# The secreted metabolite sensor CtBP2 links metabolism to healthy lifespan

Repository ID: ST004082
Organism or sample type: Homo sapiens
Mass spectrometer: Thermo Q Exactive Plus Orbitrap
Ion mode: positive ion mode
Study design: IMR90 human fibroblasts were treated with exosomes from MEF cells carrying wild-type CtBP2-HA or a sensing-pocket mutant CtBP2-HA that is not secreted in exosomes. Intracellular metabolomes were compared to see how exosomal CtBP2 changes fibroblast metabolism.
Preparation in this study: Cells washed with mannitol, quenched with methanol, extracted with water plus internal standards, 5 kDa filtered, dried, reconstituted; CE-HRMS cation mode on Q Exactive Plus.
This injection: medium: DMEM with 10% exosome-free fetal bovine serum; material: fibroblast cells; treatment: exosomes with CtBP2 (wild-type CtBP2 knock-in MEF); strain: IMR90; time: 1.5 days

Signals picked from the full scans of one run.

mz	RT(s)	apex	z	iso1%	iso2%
119.019	761	2.9e4	-	-	-
76.039	761	2.2e4	-	-	-
165.024	761	1.9e4	-	-	-
123.014	761	1.5e4	-	-	-
147.113	761	1.4e4	-	-	-
151.009	761	1.3e4	-	-	-
139.027	761	1.3e4	-	-	-
138.030	761	1.2e4	-	-	-
149.029	761	1.1e4	-	-	-
384.149	761	1.5e4	1	19	-
308.064	762	1.7e4	1	13	-
113.060	762	1.3e4	-	-	-
141.091	763	1.6e4	1	12	-
166.986	763	1.1e4	-	-	-
586.221	764	8.1e4	2	48	-
87.080	764	4.0e4	-	-	-
194.048	764	1.4e5	1	6	4
132.958	765	4.2e4	-	-	-
118.086	765	1.2e5	-	-	-
132.958	769	3.0e4	-	-	-
176.037	769	2.6e4	-	-	-
141.091	770	1.5e4	-	-	-
470.143	771	1.1e5	-	-	-
471.147	772	1.7e4	1	21	-
118.086	773	1.3e5	-	-	-
113.060	773	1.2e4	-	-	-
141.091	777	1.6e4	-	-	-
194.117	778	2.1e4	-	-	-
113.060	778	1.2e4	-	-	-
118.086	779	1.2e5	-	-	-
251.069	780	1.5e4	-	-	-
132.958	782	4.2e4	-	-	-
152.969	782	1.3e4	-	-	-
113.060	783	1.3e4	-	-	-
222.170	784	1.5e4	-	-	-
141.091	784	1.4e4	-	-	-
166.986	786	1.1e4	-	-	-
113.060	788	1.4e4	-	-	-
284.079	788	5.2e4	-	-	-
141.091	788	1.4e4	-	-	-
